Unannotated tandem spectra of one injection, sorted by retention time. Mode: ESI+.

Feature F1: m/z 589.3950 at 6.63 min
{"ions": [[589.3921, 100], [586.4021, 11], [587.4062, 10], [587.3721, 6], [586.9830, 6], [586.4573, 5], [233.1915, 5], [441.0858, 4], [571.2362, 4], [131.0819, 4], [197.1064, 4], [80.0509, 4], [89.0583, 4], [133.0882, 4], [321.2321, 4], [587.8209, 4], [315.1236, 3], [431.2490, 3], [331.8726, 3], [177.1098, 3], [348.7521, 3], [586.3513, 3], [150.0624, 3], [190.9963, 3], [365.0982, 3], [417.2252, 3], [147.0766, 3], [171.1359, 3]]}

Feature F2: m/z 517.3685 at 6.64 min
{"ions": [[517.3696, 100], [515.3318, 23], [515.2657, 14], [366.1785, 10], [83.0486, 10], [334.0653, 10], [199.1330, 9], [205.1176, 9], [326.2822, 8], [300.1266, 8], [142.9426, 8], [261.2180, 8], [514.9892, 8], [184.1019, 7], [457.3411, 7], [464.2154, 7], [315.1839, 7], [337.2234, 7], [127.0825, 6], [275.2054, 6], [277.2119, 6], [364.1708, 6], [514.8293, 6], [133.0833, 6], [451.2150, 6], [498.8343, 6], [132.1001, 6], [175.0289, 6]]}

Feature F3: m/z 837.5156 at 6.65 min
{"ions": [[837.5165, 100], [227.2009, 10], [835.4368, 9], [87.0405, 4], [834.6027, 4], [343.2182, 4], [835.6122, 4], [835.5410, 4], [834.4786, 4], [834.9809, 4], [228.2066, 3], [229.2087, 3], [729.1127, 3], [835.9939, 3], [185.1236, 3], [719.4266, 3], [834.5193, 3], [111.0745, 3], [147.0801, 3], [233.1899, 3], [321.2495, 3], [719.3972, 3], [331.1115, 3], [665.9185, 3], [625.3901, 3], [627.2955, 3], [777.4824, 3], [778.4559, 3]]}

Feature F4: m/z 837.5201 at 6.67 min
{"ions": [[837.5209, 100], [777.4210, 8], [834.5558, 8], [657.3949, 7], [833.5802, 6], [835.4484, 6], [779.4200, 6], [133.1038, 6], [325.1197, 6], [835.5530, 6], [227.1910, 5], [227.2195, 5], [607.3719, 5], [761.4854, 4], [833.5448, 4], [266.1738, 4], [333.1948, 4], [834.5024, 4], [163.1069, 4], [777.4805, 4], [115.0744, 4], [760.3922, 4], [741.0995, 4], [322.2483, 3], [476.9261, 3], [373.7143, 3], [649.9639, 3], [133.0847, 3]]}

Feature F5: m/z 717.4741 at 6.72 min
{"ions": [[717.4775, 100], [133.0843, 3], [243.1536, 3], [714.5289, 3], [308.2638, 3], [375.2417, 3], [419.2219, 3], [183.1340, 2], [184.0721, 2], [325.2920, 2], [659.6775, 2], [681.1954, 2], [715.7606, 2], [662.3870, 2], [319.2279, 2], [714.4420, 2], [255.2283, 2], [121.0758, 1], [227.2002, 1], [195.2080, 1], [200.1404, 1], [307.2454, 1], [521.2495, 1], [575.5051, 1], [333.1915, 1], [199.1665, 1], [393.0717, 1], [581.7855, 1]]}

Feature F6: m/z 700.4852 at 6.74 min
{"ions": [[227.1996, 100], [700.4909, 69], [87.0424, 21], [228.2033, 9], [697.3732, 6], [89.0580, 6], [88.0431, 5], [108.9047, 5], [133.0843, 4], [409.9097, 4], [697.7549, 4], [377.1881, 4], [177.1098, 4], [229.2075, 3], [698.3911, 3], [697.2534, 3], [675.7728, 3]]}

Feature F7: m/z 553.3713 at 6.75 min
{"ions": [[255.2303, 100], [227.1990, 79], [256.2336, 31], [228.2016, 18], [544.3540, 16], [133.0855, 12], [550.3506, 12], [89.0586, 11], [544.8557, 8], [551.3238, 7], [99.1189, 7], [333.1845, 6], [293.2075, 6], [293.1424, 6], [315.7141, 5], [298.1788, 5], [372.2135, 5], [158.1304, 5], [249.8888, 5], [211.2042, 4], [551.0170, 4], [393.2235, 4], [428.7693, 4], [253.9766, 4], [255.1087, 4], [308.7316, 4], [311.2942, 4], [494.3105, 4]]}

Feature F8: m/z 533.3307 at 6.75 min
{"ions": [[533.3284, 100], [255.2303, 62], [531.3847, 29], [256.2317, 23], [227.1962, 7], [254.1446, 6], [522.3499, 6], [177.1093, 6], [133.0859, 5], [530.8643, 5], [522.8404, 5], [333.1849, 4], [531.3013, 4], [325.2744, 4], [95.0843, 4], [530.2939, 3], [283.2517, 3], [318.9349, 3], [318.1867, 3], [211.2002, 3], [102.0669, 3], [111.0843, 3], [146.0915, 3], [199.1274, 3], [466.3574, 3], [155.1030, 3], [190.9750, 3], [257.2316, 3]]}

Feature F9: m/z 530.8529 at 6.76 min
{"ions": [[255.2288, 100], [529.2993, 34], [89.0579, 17], [256.2343, 13], [133.0846, 13], [522.3375, 10], [333.1825, 8], [210.1133, 8], [457.2873, 7], [530.8497, 7], [254.1439, 6], [177.1100, 6], [481.3356, 6], [255.1846, 5], [303.1028, 5], [207.1413, 5], [315.2234, 5], [528.4406, 4], [257.2405, 4], [453.3445, 4], [243.2118, 4], [271.1863, 4], [338.2345, 4], [360.2439, 4], [183.2141, 4], [377.2070, 4], [199.1241, 3], [479.7789, 3]]}

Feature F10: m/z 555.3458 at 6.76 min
{"ions": [[555.3444, 100], [255.2297, 51], [227.1996, 50], [228.2015, 19], [552.8696, 12], [553.3608, 9], [293.7081, 7], [255.1890, 5], [507.2811, 5], [89.0608, 5], [377.3006, 4], [439.3043, 4], [544.3423, 4], [544.8510, 4], [413.7224, 4], [134.0836, 4], [193.1965, 4], [167.1039, 4], [180.1044, 4], [437.3124, 4], [418.2305, 3], [493.3009, 3], [552.5114, 3], [81.0596, 3], [81.0746, 3], [552.3611, 3], [256.2313, 3], [275.2390, 3]]}

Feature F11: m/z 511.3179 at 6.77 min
{"ions": [[511.3190, 100], [255.2303, 60], [227.2005, 17], [256.2323, 13], [89.0574, 11], [177.1090, 8], [133.0832, 7], [500.3229, 7], [509.3461, 4], [500.8282, 3], [228.2049, 3], [509.3013, 3], [210.1147, 2], [254.1416, 2], [508.8438, 2], [501.3269, 2], [117.0882, 2], [508.2982, 2], [95.0840, 2], [211.2018, 2], [395.2324, 2], [377.2133, 2], [327.1980, 2]]}

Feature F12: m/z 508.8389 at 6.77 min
{"ions": [[255.2293, 100], [227.1991, 37], [256.2338, 27], [133.0858, 12], [89.0584, 9], [188.1022, 6], [507.2955, 6], [228.2034, 5], [395.2447, 5], [500.3130, 4], [315.2139, 4], [377.2097, 4], [359.7325, 3], [500.8247, 3], [387.2546, 3]]}

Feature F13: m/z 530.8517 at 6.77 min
{"ions": [[255.2291, 100], [529.3000, 34], [256.2353, 19], [166.0906, 7], [133.0837, 7], [530.8585, 6], [250.1643, 6], [211.2125, 5], [227.1994, 5], [133.1045, 5], [333.1836, 5], [458.2739, 4], [510.8394, 4], [523.8448, 3], [194.1153, 3], [276.1541, 3], [293.2086, 3], [337.2206, 3]]}

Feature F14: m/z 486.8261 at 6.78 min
{"ions": [[255.2300, 100], [256.2327, 23], [485.2727, 16], [89.0579, 10], [177.1110, 9], [133.0831, 8], [211.2024, 5], [478.3251, 5], [188.1024, 5], [413.2476, 5], [166.0861, 4], [257.2377, 4], [315.2129, 3]]}

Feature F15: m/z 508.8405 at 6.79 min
{"ions": [[255.2298, 100], [227.1976, 40], [256.2316, 23], [89.0593, 17], [133.0847, 13], [507.3002, 9], [228.1983, 8], [211.2013, 7], [500.8219, 6], [500.3278, 5], [254.1377, 3]]}

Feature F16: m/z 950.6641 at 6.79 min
{"ions": [[255.2301, 100], [950.6701, 62], [256.2337, 18], [133.0834, 15], [89.0578, 7], [177.1098, 6]]}

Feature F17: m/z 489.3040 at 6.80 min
{"ions": [[489.3041, 100], [255.2300, 55], [256.2312, 17], [487.3560, 16], [487.3262, 9], [211.2020, 5], [133.0853, 5], [227.1951, 4], [478.8252, 4], [89.0553, 3], [232.1284, 3], [95.0867, 3], [460.9406, 3], [212.2083, 2], [124.0816, 2], [123.1153, 2], [166.0873, 2], [276.1512, 2], [191.1797, 2], [479.3263, 2], [413.2886, 2], [411.3112, 2], [433.3032, 2], [416.7833, 2], [475.2542, 2], [180.1048, 2]]}

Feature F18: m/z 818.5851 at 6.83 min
{"ions": [[255.2300, 100], [818.5862, 52], [256.2341, 16], [133.0839, 8], [89.0579, 7], [801.5533, 5], [177.1103, 3]]}

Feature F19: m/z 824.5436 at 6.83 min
{"ions": [[824.5439, 100], [255.2307, 3], [820.5917, 3], [595.3301, 3], [256.2303, 1]]}

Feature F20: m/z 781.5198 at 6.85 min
{"ions": [[779.5144, 100], [781.5215, 11]]}

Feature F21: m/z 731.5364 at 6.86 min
{"ions": [[255.2300, 100], [731.5361, 20], [256.2332, 18], [713.5034, 7], [133.0841, 5], [89.0574, 5]]}

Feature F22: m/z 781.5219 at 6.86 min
{"ions": [[779.5148, 100], [781.5207, 10]]}

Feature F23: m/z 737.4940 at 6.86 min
{"ions": [[735.4875, 100], [737.4939, 10]]}

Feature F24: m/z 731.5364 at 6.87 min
{"ions": [[255.2302, 100], [731.5369, 34], [256.2338, 18], [713.5051, 12], [133.0839, 6], [89.0578, 5], [714.5071, 4]]}

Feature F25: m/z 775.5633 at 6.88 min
{"ions": [[255.2304, 100], [775.5616, 21], [256.2332, 16], [757.5356, 6], [89.0584, 5], [133.0838, 4], [758.5334, 4]]}

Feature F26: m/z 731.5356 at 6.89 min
{"ions": [[255.2300, 100], [731.5369, 22], [256.2338, 18], [713.5045, 8], [133.0836, 6], [89.0582, 5], [177.1103, 3], [507.2769, 3]]}

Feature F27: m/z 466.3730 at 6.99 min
{"ions": [[255.2297, 100], [256.2327, 18], [449.3471, 9], [450.3499, 3], [466.3705, 3]]}

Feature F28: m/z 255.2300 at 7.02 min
{"ions": [[255.2285, 100], [108.9977, 5], [238.0891, 5], [211.1953, 5], [210.8760, 4], [149.1325, 4]]}

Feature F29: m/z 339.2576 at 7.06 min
{"ions": [[135.1140, 100], [173.0994, 100], [95.0855, 97], [112.0816, 65]]}

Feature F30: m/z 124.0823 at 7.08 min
{"ions": [[124.0850, 100], [83.0586, 7], [107.0604, 4]]}

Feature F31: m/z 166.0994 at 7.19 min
{"ions": [[124.0855, 100], [83.0586, 19], [148.0871, 13], [86.0350, 8], [125.0670, 8], [149.8917, 8], [87.0388, 6]]}

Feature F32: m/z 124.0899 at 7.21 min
{"ions": [[107.0600, 100], [83.0592, 32], [108.8939, 27]]}

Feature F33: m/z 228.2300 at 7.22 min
{"ions": [[228.2305, 100], [134.0864, 8], [153.0605, 7], [95.0829, 6], [210.2228, 6], [84.0799, 5], [86.0585, 5], [181.9491, 5], [97.0964, 4]]}

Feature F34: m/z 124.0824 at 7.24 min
{"ions": [[124.0849, 100], [85.0353, 4], [83.0554, 2], [107.0575, 2]]}

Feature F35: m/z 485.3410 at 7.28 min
{"ions": [[485.3437, 100], [227.1857, 13], [133.0844, 12], [482.2159, 11], [104.0403, 10], [303.8022, 9], [361.1716, 9], [135.1172, 8], [359.0754, 8], [282.0417, 8], [219.0993, 7], [483.3280, 7], [241.1328, 7], [331.0923, 6], [300.1466, 5], [233.2238, 5], [328.0014, 5]]}

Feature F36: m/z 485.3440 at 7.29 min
{"ions": [[485.3488, 100], [186.1090, 11], [313.1615, 11], [87.0358, 10], [313.2732, 9], [344.2220, 9], [134.0282, 9], [214.1483, 8], [285.1279, 8], [199.1244, 7], [228.1934, 7], [215.1016, 7], [225.2151, 7], [89.0566, 6], [171.0113, 6], [351.3016, 6], [340.1151, 6], [416.9930, 6], [477.3492, 6], [482.3107, 5], [262.2257, 5], [464.6989, 5]]}

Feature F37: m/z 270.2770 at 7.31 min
{"ions": [[270.2760, 100], [228.2250, 36], [200.8076, 8], [227.2564, 8], [84.0525, 7], [88.0747, 7], [141.1590, 6], [128.0870, 5], [155.0807, 4]]}

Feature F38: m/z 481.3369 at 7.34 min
{"ions": [[283.2619, 100], [284.2651, 30], [177.1133, 12], [89.0580, 8], [133.0828, 7], [95.0840, 4], [131.0679, 3], [132.0740, 3], [85.0993, 3], [199.1238, 3]]}

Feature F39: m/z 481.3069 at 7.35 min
{"ions": [[481.3067, 100], [283.2614, 49], [284.2649, 10], [133.0818, 6], [89.0586, 4], [177.1119, 4], [87.0419, 3], [199.1217, 2], [239.2348, 2], [221.1337, 2]]}

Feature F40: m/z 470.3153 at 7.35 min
{"ions": [[283.2610, 100], [470.3195, 19], [284.2701, 17], [259.2689, 6], [188.1037, 5], [89.0588, 5], [239.2351, 5], [243.1677, 4], [431.7218, 4], [219.1152, 4], [340.2126, 4], [217.9613, 4], [85.0982, 4], [109.0998, 4], [175.0926, 3], [232.1225, 3], [283.0138, 3], [303.1311, 3], [421.2371, 3], [297.2482, 3], [468.3368, 3], [133.0896, 3], [403.2818, 3]]}

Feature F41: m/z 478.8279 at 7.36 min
{"ions": [[283.2617, 100], [133.0846, 32], [284.2643, 27], [89.0577, 25], [285.2643, 7], [177.1077, 6], [239.2352, 6], [221.1323, 5], [199.1264, 4], [157.0244, 4], [87.0405, 4], [418.2693, 4], [199.1658, 3], [155.0861, 3], [137.1335, 3], [441.2535, 3]]}

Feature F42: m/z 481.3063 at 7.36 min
{"ions": [[481.3071, 100], [283.2609, 27], [133.0838, 6], [284.2652, 5], [89.0574, 4], [177.1114, 2], [221.1366, 2], [239.2334, 1], [87.0432, 1], [171.1367, 1], [123.1211, 1], [470.3104, 1]]}

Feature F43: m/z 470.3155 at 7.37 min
{"ions": [[283.2619, 100], [284.2592, 21], [89.0569, 12], [133.0830, 10], [377.2150, 8], [177.1113, 8], [239.2323, 8], [421.2480, 7], [95.0850, 6], [210.1133, 6], [254.1394, 5], [219.1187, 4], [285.2765, 4], [403.2621, 4], [109.1004, 4], [467.7968, 4], [399.2421, 4], [85.1012, 3], [403.2897, 3], [140.0562, 3]]}

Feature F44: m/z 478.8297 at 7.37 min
{"ions": [[283.2627, 100], [284.2654, 19], [133.0833, 17], [89.0589, 11], [177.1080, 7], [221.1368, 5], [85.1009, 5], [95.0853, 4], [171.1344, 4], [199.1705, 4], [113.1342, 3], [283.1809, 3]]}

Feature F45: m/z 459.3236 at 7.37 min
{"ions": [[283.2617, 100], [284.2639, 29], [133.0819, 22], [89.0584, 22], [239.2335, 9], [109.1026, 6], [90.0622, 5], [177.1103, 5], [282.9223, 4], [403.2817, 4]]}

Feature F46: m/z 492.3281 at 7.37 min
{"ions": [[283.2607, 100], [284.2643, 15], [283.2310, 14], [373.2192, 10], [175.0932, 8], [287.1695, 7], [133.0835, 7], [435.3170, 7], [239.2380, 7], [177.1104, 6], [360.7019, 6], [89.0572, 6], [122.0641, 6], [81.0671, 6], [188.1084, 5], [209.1468, 5], [436.3327, 5], [252.1639, 5], [237.2229, 5], [151.1505, 5], [489.7998, 5], [87.0387, 5], [153.1153, 5], [351.2683, 5], [490.3876, 4], [109.1188, 4], [210.1136, 4], [131.0692, 4]]}

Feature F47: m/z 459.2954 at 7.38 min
{"ions": [[283.2602, 100], [459.2934, 98], [89.0581, 17], [284.2664, 17], [177.1130, 14], [133.0839, 14], [83.0831, 4]]}

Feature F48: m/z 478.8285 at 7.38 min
{"ions": [[283.2618, 100], [284.2623, 26], [89.0583, 19], [478.8334, 7], [254.1385, 6], [285.2681, 6], [476.7122, 5], [351.1747, 5], [157.1189, 4], [401.0145, 4], [162.9422, 3], [365.1537, 3], [93.0579, 3], [177.1087, 3], [276.1555, 3], [308.1154, 3], [323.0844, 3], [357.1897, 3], [279.0034, 3], [343.1090, 3], [371.7170, 3], [392.2376, 3], [470.8049, 3], [95.0848, 3], [468.2846, 3]]}

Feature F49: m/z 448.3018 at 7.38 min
{"ions": [[283.2620, 100], [239.2335, 13], [144.0762, 9], [98.9809, 8], [284.2658, 8], [327.2921, 8], [243.1446, 7], [171.1313, 6], [237.9041, 6], [283.2243, 6], [283.8521, 6], [391.2092, 6], [157.1022, 6], [282.1529, 6], [81.0666, 5], [329.1826, 5], [177.1160, 5], [305.8014, 5], [428.1120, 5], [177.1625, 5], [240.1499, 4], [152.1534, 4], [285.3366, 4], [438.2254, 4], [99.0775, 4], [167.0344, 4], [349.1839, 4], [441.7617, 4]]}

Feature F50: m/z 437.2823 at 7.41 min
{"ions": [[437.2827, 100], [283.2618, 32], [89.0567, 13], [177.1083, 13], [133.0803, 13], [284.2591, 9], [87.0416, 6], [239.2297, 6], [413.7159, 5], [282.9653, 5], [317.2415, 4], [121.1026, 4], [185.1281, 4], [199.1637, 4], [79.0503, 4], [137.1310, 4], [187.0273, 3], [199.0398, 3], [233.0731, 3], [243.0454, 3], [90.0611, 3], [95.0855, 3], [434.2713, 3], [161.0148, 3], [415.2450, 3], [388.8519, 3], [155.1418, 3], [171.1354, 2]]}

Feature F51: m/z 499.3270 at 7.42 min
{"ions": [[499.3232, 100], [497.3530, 7], [440.2568, 6], [182.0542, 5], [320.2138, 5], [374.8210, 5], [127.9576, 4], [255.2356, 4], [317.0895, 4], [364.7416, 4], [454.1237, 4], [238.8662, 3], [497.3941, 3], [228.2066, 3], [441.3626, 3], [249.0974, 3], [410.0932, 3], [483.2132, 3], [453.3138, 3], [204.9473, 2], [485.3011, 2]]}

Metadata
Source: Homo sapiens
Instrument: maXis impact HD
Method: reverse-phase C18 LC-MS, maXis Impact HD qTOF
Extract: 90% ethanol-water
Material: stool (fecal swab)
Study: American Gut Phase 1 - Metabolomics
